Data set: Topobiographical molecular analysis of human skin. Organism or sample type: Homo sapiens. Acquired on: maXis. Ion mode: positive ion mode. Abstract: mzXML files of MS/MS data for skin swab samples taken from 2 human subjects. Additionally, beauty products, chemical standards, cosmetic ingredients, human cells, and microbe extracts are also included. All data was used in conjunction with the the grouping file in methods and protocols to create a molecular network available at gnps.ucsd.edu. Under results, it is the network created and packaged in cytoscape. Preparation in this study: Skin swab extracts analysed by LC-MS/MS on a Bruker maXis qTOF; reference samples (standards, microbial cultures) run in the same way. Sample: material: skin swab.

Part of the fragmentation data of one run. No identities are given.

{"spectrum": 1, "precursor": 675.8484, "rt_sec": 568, "masses": [117.090, 159.134, 173.153, 175.135, 231.201, 233.177, 269.716, 327.758, 337.104, 365.135, 366.135, 407.304, 437.993, 675.843], "heights": [18, 13, 25, 17, 16, 12, 14, 16, 40, 100, 22, 21, 10, 49]}

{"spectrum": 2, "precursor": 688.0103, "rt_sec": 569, "masses": [115.113, 173.152, 214.157, 269.721, 298.739, 684.481, 684.819, 685.016, 685.152, 685.507, 686.015, 686.141, 686.478, 688.002], "heights": [13, 40, 13, 14, 17, 72, 100, 35, 68, 30, 26, 33, 53, 19]}

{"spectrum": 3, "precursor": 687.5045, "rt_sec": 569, "masses": [173.153, 233.177, 298.737, 347.279, 683.504, 683.838, 684.171, 684.490, 684.823, 685.014, 685.157, 685.508, 685.825, 687.496], "heights": [47, 18, 24, 18, 65, 47, 58, 93, 100, 45, 82, 49, 17, 29]}

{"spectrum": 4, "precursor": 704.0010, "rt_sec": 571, "masses": [108.086, 117.094, 269.248, 311.297, 339.228, 356.781, 357.292, 365.138, 365.284, 386.306, 593.131, 699.998, 700.482, 703.991], "heights": [11, 10, 25, 14, 10, 10, 10, 100, 10, 10, 10, 19, 12, 56]}

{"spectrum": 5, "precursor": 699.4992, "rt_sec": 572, "masses": [173.153, 174.158, 214.155, 272.197, 369.259, 601.432, 687.492, 688.002, 688.498, 696.007, 696.512, 697.012, 697.510, 699.490], "heights": [4, 4, 2, 3, 3, 2, 4, 4, 3, 50, 100, 63, 21, 26]}

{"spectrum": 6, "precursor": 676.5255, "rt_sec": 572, "masses": [115.112, 117.091, 173.152, 231.194, 233.176, 234.181, 243.173, 269.720, 289.236, 291.212, 298.740, 337.102, 365.134, 366.142], "heights": [21, 42, 45, 29, 32, 31, 24, 36, 20, 21, 30, 44, 100, 22]}

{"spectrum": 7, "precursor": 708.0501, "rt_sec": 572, "masses": [123.938, 175.148, 269.245, 365.135, 366.142, 453.211, 649.417, 699.551, 704.499, 705.638, 705.690, 706.187, 706.474, 708.044], "heights": [9, 10, 13, 100, 12, 9, 9, 13, 16, 14, 10, 12, 11, 31]}

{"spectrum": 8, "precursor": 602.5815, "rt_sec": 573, "masses": [107.964, 157.164, 255.231, 256.233, 269.245, 283.261, 284.267, 289.238, 311.294, 312.302, 330.241, 585.546, 586.544, 602.575], "heights": [26, 11, 100, 32, 13, 90, 24, 19, 49, 18, 23, 29, 23, 29]}

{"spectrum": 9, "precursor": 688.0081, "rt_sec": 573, "masses": [115.112, 173.155, 231.195, 272.195, 286.198, 371.239, 679.482, 684.490, 684.825, 685.016, 685.153, 685.504, 686.147, 686.474], "heights": [23, 28, 17, 15, 15, 27, 19, 84, 93, 40, 100, 51, 38, 30]}

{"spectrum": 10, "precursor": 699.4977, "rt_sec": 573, "masses": [173.154, 231.194, 301.221, 371.238, 687.490, 688.003, 688.500, 695.507, 696.010, 696.512, 696.680, 697.014, 697.513, 699.491], "heights": [6, 3, 2, 2, 4, 3, 3, 2, 57, 100, 2, 39, 17, 19]}

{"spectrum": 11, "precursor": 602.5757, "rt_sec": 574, "masses": [115.113, 117.092, 255.231, 256.238, 268.201, 269.250, 283.261, 284.265, 301.220, 311.294, 585.543, 586.550, 587.554, 602.572], "heights": [11, 14, 100, 16, 11, 27, 41, 27, 12, 15, 22, 16, 9, 13]}

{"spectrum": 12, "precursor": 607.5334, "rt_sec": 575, "masses": [117.095, 123.938, 173.150, 175.133, 231.199, 233.171, 234.228, 243.179, 244.175, 259.180, 282.952, 340.042, 563.375, 607.527], "heights": [6, 5, 13, 12, 7, 9, 5, 5, 6, 5, 7, 7, 6, 100]}

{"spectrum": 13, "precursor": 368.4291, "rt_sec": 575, "masses": [135.979, 283.280, 284.816, 285.829, 319.096, 324.324, 366.137, 366.194, 368.424], "heights": [7, 7, 6, 11, 10, 10, 49, 7, 100]}

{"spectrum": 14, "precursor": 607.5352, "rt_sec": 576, "masses": [108.088, 173.154, 186.124, 243.183, 256.222, 272.197, 272.702, 273.117, 278.930, 282.752, 391.302, 429.279, 563.374, 607.528], "heights": [10, 9, 10, 19, 10, 10, 10, 11, 13, 10, 10, 19, 10, 100]}

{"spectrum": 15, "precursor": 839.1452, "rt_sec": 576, "masses": [101.097, 102.099, 115.079, 115.113, 117.092, 173.152, 313.191, 371.237, 563.643, 612.423, 619.434, 830.642, 836.028, 839.144], "heights": [9, 9, 11, 15, 9, 15, 9, 9, 9, 9, 9, 9, 9, 100]}

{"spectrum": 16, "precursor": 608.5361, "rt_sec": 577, "masses": [115.081, 186.124, 206.131, 214.146, 231.198, 304.886, 309.223, 363.263, 408.251, 438.286, 442.872, 456.829, 505.320, 608.530], "heights": [15, 15, 13, 15, 15, 17, 14, 15, 13, 14, 15, 13, 13, 100]}

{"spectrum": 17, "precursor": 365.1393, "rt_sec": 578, "masses": [107.967, 129.987, 141.113, 169.187, 184.886, 207.139, 226.951, 261.114, 365.136], "heights": [1, 3, 1, 1, 1, 1, 1, 1, 100]}

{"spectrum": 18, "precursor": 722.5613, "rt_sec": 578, "masses": [115.110, 125.112, 173.153, 218.840, 241.195, 293.700, 299.951, 360.879, 392.844, 424.825, 427.304, 714.544, 718.103, 720.527], "heights": [98, 57, 100, 52, 67, 55, 57, 60, 57, 52, 87, 85, 60, 65]}

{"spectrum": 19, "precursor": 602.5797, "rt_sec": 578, "masses": [227.202, 255.231, 256.238, 269.254, 283.262, 284.265, 311.293, 312.300, 404.651, 434.211, 566.312, 585.542, 598.458, 602.572], "heights": [16, 100, 22, 19, 89, 27, 44, 19, 11, 12, 11, 14, 16, 77]}

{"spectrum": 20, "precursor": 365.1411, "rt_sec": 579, "masses": [99.030, 107.967, 129.988, 158.961, 164.080, 179.094, 226.957, 243.104, 266.867, 302.024, 363.160], "heights": [26, 100, 17, 21, 49, 27, 23, 98, 30, 23, 25]}

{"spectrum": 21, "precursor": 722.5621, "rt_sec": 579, "masses": [115.114, 117.093, 141.113, 173.152, 175.136, 231.197, 233.172, 234.173, 241.195, 365.130, 714.046, 714.528, 720.492, 722.552], "heights": [8, 11, 7, 22, 10, 9, 6, 6, 5, 8, 11, 8, 7, 100]}

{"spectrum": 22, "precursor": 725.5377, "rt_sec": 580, "masses": [115.110, 117.093, 173.153, 231.197, 289.233, 487.344, 685.461, 714.043, 715.047, 716.490, 722.550, 723.052, 723.556, 725.532], "heights": [6, 8, 13, 10, 7, 7, 10, 9, 8, 8, 100, 86, 43, 73]}

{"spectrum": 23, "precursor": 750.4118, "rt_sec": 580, "masses": [115.111, 117.091, 269.247, 270.252, 365.126, 407.283, 709.380, 710.385, 711.380, 712.378, 713.391, 747.550, 748.673, 750.408], "heights": [24, 8, 13, 10, 9, 8, 100, 49, 48, 28, 9, 9, 16, 29]}

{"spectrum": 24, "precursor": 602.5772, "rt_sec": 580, "masses": [133.091, 233.175, 255.232, 256.234, 269.246, 283.262, 311.293, 329.215, 365.140, 424.354, 549.916, 585.545, 586.557, 602.575], "heights": [11, 15, 100, 27, 19, 66, 26, 12, 12, 10, 11, 16, 10, 25]}

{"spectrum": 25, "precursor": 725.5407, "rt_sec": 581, "masses": [115.112, 117.091, 173.154, 231.195, 233.175, 269.709, 714.034, 714.542, 716.498, 722.049, 722.553, 723.053, 723.557, 725.532], "heights": [6, 8, 10, 7, 7, 4, 12, 4, 5, 4, 100, 67, 24, 43]}

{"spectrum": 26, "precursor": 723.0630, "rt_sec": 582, "masses": [115.111, 117.090, 173.152, 231.197, 233.176, 298.741, 386.306, 429.284, 714.039, 714.538, 715.045, 720.667, 721.548, 723.053], "heights": [7, 6, 16, 3, 5, 2, 2, 3, 9, 4, 2, 2, 2, 100]}

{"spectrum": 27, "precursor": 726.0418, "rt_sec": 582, "masses": [115.111, 117.091, 173.154, 175.135, 231.194, 269.718, 429.281, 714.036, 714.534, 716.509, 722.549, 723.052, 723.554, 724.055], "heights": [13, 13, 11, 4, 6, 4, 6, 4, 11, 6, 64, 100, 59, 20]}

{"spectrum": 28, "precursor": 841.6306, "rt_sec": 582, "masses": [115.113, 117.093, 173.154, 174.156, 175.155, 176.138, 209.953, 231.193, 233.170, 831.136, 838.635, 839.136, 839.443, 839.635], "heights": [12, 15, 11, 7, 5, 5, 5, 7, 7, 6, 57, 100, 5, 46]}

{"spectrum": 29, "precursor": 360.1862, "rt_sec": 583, "masses": [105.034, 107.966, 123.938, 129.986, 163.075, 164.078, 165.931, 221.122, 254.877, 291.880, 295.208], "heights": [27, 10, 6, 4, 100, 11, 5, 4, 4, 4, 4]}

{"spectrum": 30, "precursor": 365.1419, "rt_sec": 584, "masses": [123.943, 154.130, 192.942, 226.953, 243.100, 252.875, 295.232, 303.148, 327.921, 363.171], "heights": [41, 36, 29, 26, 100, 36, 34, 36, 36, 52]}
